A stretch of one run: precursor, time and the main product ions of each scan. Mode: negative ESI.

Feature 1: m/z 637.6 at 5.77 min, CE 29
Strong [> 30 %]: 317.6 / 318.6
Medium [10–30 %]: 505.4
Weak [≤ 10 %]: 319.5 / 339.5 / 352.5 / 353.4 / 354.4 / 378.4 / 379.4 / 380.6 / 394.5 / 506.5 / 603.7 / 604.7 / 605.8 / 606.8 / 637.5

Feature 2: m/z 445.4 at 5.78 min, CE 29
Strong [> 30 %]: 313.4 / 415.4
Medium [10–30 %]: 191.0 / 314.4 / 331.2 / 416.4 / 427.4
Weak [≤ 10 %]: 192.1 / 295.4 / 332.4 / 428.4

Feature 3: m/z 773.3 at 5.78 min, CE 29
Strong [> 30 %]: 277.3
Weak [≤ 10 %]: 513.2 / 641.8

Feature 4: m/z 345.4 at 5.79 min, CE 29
Strong [> 30 %]: 313.3
Medium [10–30 %]: 314.3 / 331.2
Weak [≤ 10 %]: 327.3 / 332.3

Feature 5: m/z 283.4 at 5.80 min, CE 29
Strong [> 30 %]: 265.3 / 283.3
Medium [10–30 %]: 266.2
Weak [≤ 10 %]: 239.1 / 266.8 / 267.9

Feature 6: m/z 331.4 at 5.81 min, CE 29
Strong [> 30 %]: 313.3
Medium [10–30 %]: 314.3 / 331.3

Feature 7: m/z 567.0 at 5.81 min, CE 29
Strong [> 30 %]: 283.3
Medium [10–30 %]: 549.6
Weak [≤ 10 %]: 295.3 / 313.3 / 326.1 / 475.4 / 476.5 / 477.5 / 518.8 / 519.6 / 534.7 / 547.5 / 548.4 / 550.7 / 552.5

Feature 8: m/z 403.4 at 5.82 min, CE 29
Strong [> 30 %]: 313.4 / 387.3 / 388.4
Medium [10–30 %]: 148.8 / 314.3 / 331.4
Weak [≤ 10 %]: 149.8 / 311.4 / 332.4 / 385.3

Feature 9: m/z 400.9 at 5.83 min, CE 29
Strong [> 30 %]: 383.3
Medium [10–30 %]: 311.4 / 381.3 / 382.5 / 384.3 / 385.4
Weak [≤ 10 %]: 148.9 / 228.4 / 269.2 / 280.0 / 283.3 / 294.8 / 312.2 / 341.6 / 356.5 / 368.2 / 369.4 / 371.4 / 373.6 / 386.3 / 400.5 / 401.2

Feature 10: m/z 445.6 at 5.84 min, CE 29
Strong [> 30 %]: 313.3 / 415.4
Medium [10–30 %]: 190.9 / 314.3 / 331.3 / 416.5 / 427.4
Weak [≤ 10 %]: 192.1 / 295.3 / 296.3 / 332.4 / 428.5

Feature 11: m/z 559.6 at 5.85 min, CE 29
Strong [> 30 %]: 427.4 / 428.5
Weak [≤ 10 %]: 559.5

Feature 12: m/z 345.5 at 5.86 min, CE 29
Strong [> 30 %]: 313.4
Medium [10–30 %]: 314.3 / 331.3
Weak [≤ 10 %]: 327.4 / 332.4

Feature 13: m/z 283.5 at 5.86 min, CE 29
Strong [> 30 %]: 265.3 / 283.2
Weak [≤ 10 %]: 141.0 / 166.0 / 184.1 / 185.0 / 207.2 / 223.1 / 225.5 / 237.3 / 238.3 / 239.4 / 241.1 / 246.9 / 253.0 / 263.9 / 266.0 / 268.2

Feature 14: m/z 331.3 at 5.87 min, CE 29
Strong [> 30 %]: 313.2
Medium [10–30 %]: 314.2 / 331.2

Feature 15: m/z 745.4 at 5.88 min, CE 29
Strong [> 30 %]: 249.1 / 277.2
Medium [10–30 %]: 255.1 / 279.3
Weak [≤ 10 %]: 253.0 / 256.3 / 280.2 / 415.4 / 485.2 / 489.3 / 507.4 / 513.2 / 655.8 / 743.7

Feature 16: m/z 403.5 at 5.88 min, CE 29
Strong [> 30 %]: 313.2 / 387.4 / 388.4
Medium [10–30 %]: 148.8 / 314.3 / 331.3
Weak [≤ 10 %]: 149.9 / 295.3 / 332.3 / 385.4

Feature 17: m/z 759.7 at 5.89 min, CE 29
Strong [> 30 %]: 627.6 / 628.6
Weak [≤ 10 %]: 741.8

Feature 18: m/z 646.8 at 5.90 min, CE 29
Strong [> 30 %]: 365.4 / 390.5 / 616.7 / 627.7 / 628.8
Medium [10–30 %]: 263.2 / 364.4 / 366.4 / 391.5 / 406.4 / 598.6 / 614.7 / 615.7 / 617.7 / 629.8
Weak [≤ 10 %]: 237.2 / 347.4 / 367.5 / 392.5 / 407.5 / 408.4 / 599.7

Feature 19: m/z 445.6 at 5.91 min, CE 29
Strong [> 30 %]: 313.3 / 415.4
Medium [10–30 %]: 190.9 / 314.3 / 331.4 / 416.4 / 427.4
Weak [≤ 10 %]: 192.0 / 295.3 / 332.4 / 428.5

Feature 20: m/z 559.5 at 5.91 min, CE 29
Strong [> 30 %]: 427.5
Medium [10–30 %]: 428.5

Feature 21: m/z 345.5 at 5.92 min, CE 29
Strong [> 30 %]: 313.2
Medium [10–30 %]: 314.2 / 331.2
Weak [≤ 10 %]: 332.3

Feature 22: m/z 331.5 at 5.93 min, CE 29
Strong [> 30 %]: 313.4
Medium [10–30 %]: 314.3 / 331.3

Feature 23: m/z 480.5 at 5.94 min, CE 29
Strong [> 30 %]: 409.4 / 424.4
Medium [10–30 %]: 410.4 / 425.3
Weak [≤ 10 %]: 408.3 / 421.3 / 422.6 / 423.4 / 437.4 / 438.5

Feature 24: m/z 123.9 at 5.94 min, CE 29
Strong [> 30 %]: 61.7 / 123.9
Medium [10–30 %]: 79.9 / 90.8
Weak [≤ 10 %]: 59.7 / 79.2 / 91.9 / 104.9

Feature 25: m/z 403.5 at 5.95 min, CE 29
Strong [> 30 %]: 313.3 / 387.4
Medium [10–30 %]: 314.2 / 331.4 / 388.4
Weak [≤ 10 %]: 148.9 / 149.9 / 295.1 / 332.4 / 385.4

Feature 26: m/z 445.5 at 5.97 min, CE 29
Strong [> 30 %]: 313.3 / 415.3
Medium [10–30 %]: 191.0 / 314.3 / 331.2 / 416.4 / 427.4
Weak [≤ 10 %]: 192.1 / 295.3 / 296.4 / 332.3 / 426.8 / 428.5

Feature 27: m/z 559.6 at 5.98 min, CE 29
Strong [> 30 %]: 427.4
Medium [10–30 %]: 428.6
Weak [≤ 10 %]: 559.5

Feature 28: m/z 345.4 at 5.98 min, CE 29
Strong [> 30 %]: 313.3
Medium [10–30 %]: 314.3 / 331.3
Weak [≤ 10 %]: 327.3 / 332.3

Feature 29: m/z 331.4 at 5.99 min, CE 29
Strong [> 30 %]: 313.2
Medium [10–30 %]: 314.2 / 331.2

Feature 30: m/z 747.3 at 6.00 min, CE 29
Strong [> 30 %]: 251.2 / 277.1
Medium [10–30 %]: 279.1
Weak [≤ 10 %]: 235.0 / 249.2 / 253.0 / 255.2 / 278.3 / 415.4 / 485.0 / 487.1 / 511.4 / 513.2 / 655.6 / 656.7

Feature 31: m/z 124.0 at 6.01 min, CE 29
Strong [> 30 %]: 61.8 / 79.6 / 123.8
Medium [10–30 %]: 90.8 / 104.8
Weak [≤ 10 %]: 59.8 / 80.9 / 91.8 / 96.9

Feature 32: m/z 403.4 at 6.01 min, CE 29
Strong [> 30 %]: 313.3 / 387.4 / 388.4
Medium [10–30 %]: 148.9 / 314.2 / 331.3
Weak [≤ 10 %]: 149.8 / 332.5 / 385.5

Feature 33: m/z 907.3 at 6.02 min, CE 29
Strong [> 30 %]: 277.1 / 379.1 / 397.3 / 629.2 / 647.4 / 657.1 / 675.3
Medium [10–30 %]: 793.2
Weak [≤ 10 %]: 269.1 / 287.1 / 301.0 / 305.1 / 361.2 / 415.2 / 421.1 / 501.4 / 537.4 / 547.5 / 565.5 / 774.3 / 873.6 / 907.1

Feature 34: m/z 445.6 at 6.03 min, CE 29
Strong [> 30 %]: 313.3 / 415.4
Medium [10–30 %]: 191.0 / 314.2 / 331.2 / 416.3 / 427.5
Weak [≤ 10 %]: 192.1 / 295.3 / 332.2 / 389.4 / 426.6 / 428.6

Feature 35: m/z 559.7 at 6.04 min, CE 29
Strong [> 30 %]: 427.4 / 428.4
Weak [≤ 10 %]: 559.7

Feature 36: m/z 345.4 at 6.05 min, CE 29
Strong [> 30 %]: 313.4
Medium [10–30 %]: 314.3 / 331.3
Weak [≤ 10 %]: 332.3

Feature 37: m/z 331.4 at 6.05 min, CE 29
Strong [> 30 %]: 313.3
Medium [10–30 %]: 314.2 / 331.3

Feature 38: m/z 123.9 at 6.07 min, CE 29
Strong [> 30 %]: 90.8 / 123.8
Medium [10–30 %]: 61.7 / 79.7
Weak [≤ 10 %]: 59.8 / 93.0 / 103.9 / 105.0 / 109.0 / 110.0

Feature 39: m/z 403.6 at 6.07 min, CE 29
Strong [> 30 %]: 313.3 / 387.3
Medium [10–30 %]: 314.3 / 331.3 / 388.3
Weak [≤ 10 %]: 148.8 / 149.9 / 295.4 / 332.3 / 385.3

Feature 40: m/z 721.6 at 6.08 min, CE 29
Strong [> 30 %]: 255.2
Medium [10–30 %]: 256.2 / 391.2 / 465.4 / 483.3 / 629.6
Weak [≤ 10 %]: 392.2 / 466.4 / 484.4 / 627.7 / 628.6 / 630.6 / 631.8 / 703.9

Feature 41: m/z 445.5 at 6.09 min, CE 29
Strong [> 30 %]: 313.3 / 415.3
Medium [10–30 %]: 191.0 / 314.3 / 331.2 / 416.4 / 427.4
Weak [≤ 10 %]: 192.0 / 295.4 / 332.3 / 428.5

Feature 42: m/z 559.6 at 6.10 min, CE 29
Strong [> 30 %]: 427.5 / 428.4
Weak [≤ 10 %]: 559.6

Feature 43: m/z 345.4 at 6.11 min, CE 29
Strong [> 30 %]: 313.2
Medium [10–30 %]: 314.3 / 331.3
Weak [≤ 10 %]: 332.3

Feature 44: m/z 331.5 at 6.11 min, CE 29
Strong [> 30 %]: 313.4
Medium [10–30 %]: 314.3 / 331.3

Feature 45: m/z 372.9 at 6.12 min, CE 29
Strong [> 30 %]: 341.4 / 359.3
Weak [≤ 10 %]: 120.8 / 255.1 / 331.3 / 342.3 / 345.4 / 353.2 / 354.4 / 355.4 / 356.4 / 357.2 / 373.3

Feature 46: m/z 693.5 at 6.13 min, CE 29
Strong [> 30 %]: 277.2 / 279.2 / 413.2 / 415.3 / 431.3 / 433.3
Weak [≤ 10 %]: 280.2 / 414.4 / 416.3 / 432.3 / 434.4

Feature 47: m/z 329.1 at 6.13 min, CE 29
Strong [> 30 %]: 311.2
Medium [10–30 %]: 312.3
Weak [≤ 10 %]: 170.8 / 210.9 / 215.2 / 229.2 / 255.4 / 257.5 / 266.2 / 269.1 / 282.1 / 284.3 / 285.1 / 292.4 / 293.4 / 296.5 / 297.2 / 298.5 / 310.1 / 313.4 / 327.1 / 329.3

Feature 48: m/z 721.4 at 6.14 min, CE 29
Strong [> 30 %]: 255.2 / 483.3
Medium [10–30 %]: 256.2 / 391.3 / 465.2 / 484.3 / 629.8
Weak [≤ 10 %]: 253.2 / 392.3 / 466.3 / 485.4 / 627.7 / 628.8 / 630.7 / 703.7

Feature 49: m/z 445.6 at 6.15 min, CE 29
Strong [> 30 %]: 313.3 / 415.5
Medium [10–30 %]: 190.9 / 314.3 / 331.3 / 416.5 / 427.3
Weak [≤ 10 %]: 177.0 / 192.1 / 295.3 / 296.3 / 332.4 / 428.4

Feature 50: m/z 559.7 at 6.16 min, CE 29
Strong [> 30 %]: 427.4 / 428.4
Weak [≤ 10 %]: 559.5

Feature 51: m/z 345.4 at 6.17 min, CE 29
Strong [> 30 %]: 313.4
Medium [10–30 %]: 314.4 / 331.3
Weak [≤ 10 %]: 327.3 / 332.3

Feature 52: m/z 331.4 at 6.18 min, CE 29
Strong [> 30 %]: 313.2
Medium [10–30 %]: 314.2 / 331.4

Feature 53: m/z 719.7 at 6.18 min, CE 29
Strong [> 30 %]: 483.4
Medium [10–30 %]: 484.5 / 628.6 / 629.6
Weak [≤ 10 %]: 253.3 / 255.3 / 391.2 / 465.5 / 627.6 / 630.6 / 701.9 / 702.8 / 703.7

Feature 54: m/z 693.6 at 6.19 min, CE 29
Strong [> 30 %]: 277.2 / 279.3 / 413.2 / 415.2 / 431.3 / 433.3
Medium [10–30 %]: 280.4 / 414.3 / 416.3
Weak [≤ 10 %]: 278.4 / 432.4 / 434.4

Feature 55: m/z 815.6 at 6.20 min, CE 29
Strong [> 30 %]: 537.5 / 559.4
Medium [10–30 %]: 538.4 / 560.4
Weak [≤ 10 %]: 555.3 / 577.5

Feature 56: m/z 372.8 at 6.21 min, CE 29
Strong [> 30 %]: 341.3 / 359.3
Weak [≤ 10 %]: 331.4 / 342.4 / 353.8 / 354.5 / 355.2 / 356.3

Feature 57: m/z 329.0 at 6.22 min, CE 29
Strong [> 30 %]: 311.3
Medium [10–30 %]: 255.1 / 310.7 / 312.4 / 329.4
Weak [≤ 10 %]: 133.0 / 209.4 / 211.1 / 253.0 / 271.3 / 285.3 / 292.2 / 293.3 / 296.0 / 297.5 / 313.5 / 314.1 / 327.4

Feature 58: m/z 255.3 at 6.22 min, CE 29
Strong [> 30 %]: 255.2
Medium [10–30 %]: 237.1
Weak [≤ 10 %]: 167.0 / 238.2

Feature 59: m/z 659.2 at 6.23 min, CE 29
Strong [> 30 %]: 255.2
Weak [≤ 10 %]: 328.9 / 423.3 / 585.0 / 627.6 / 641.7

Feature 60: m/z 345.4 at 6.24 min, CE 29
Strong [> 30 %]: 313.3
Medium [10–30 %]: 314.3 / 331.2
Weak [≤ 10 %]: 327.2 / 332.3

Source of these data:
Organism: Nicotiana tabacum
Strain: White Burley
Material: leaf
Method: LC-MS negative ion mode, Thermo LTQ
Title: M-CMV infected Nicotiana tabacum
Repository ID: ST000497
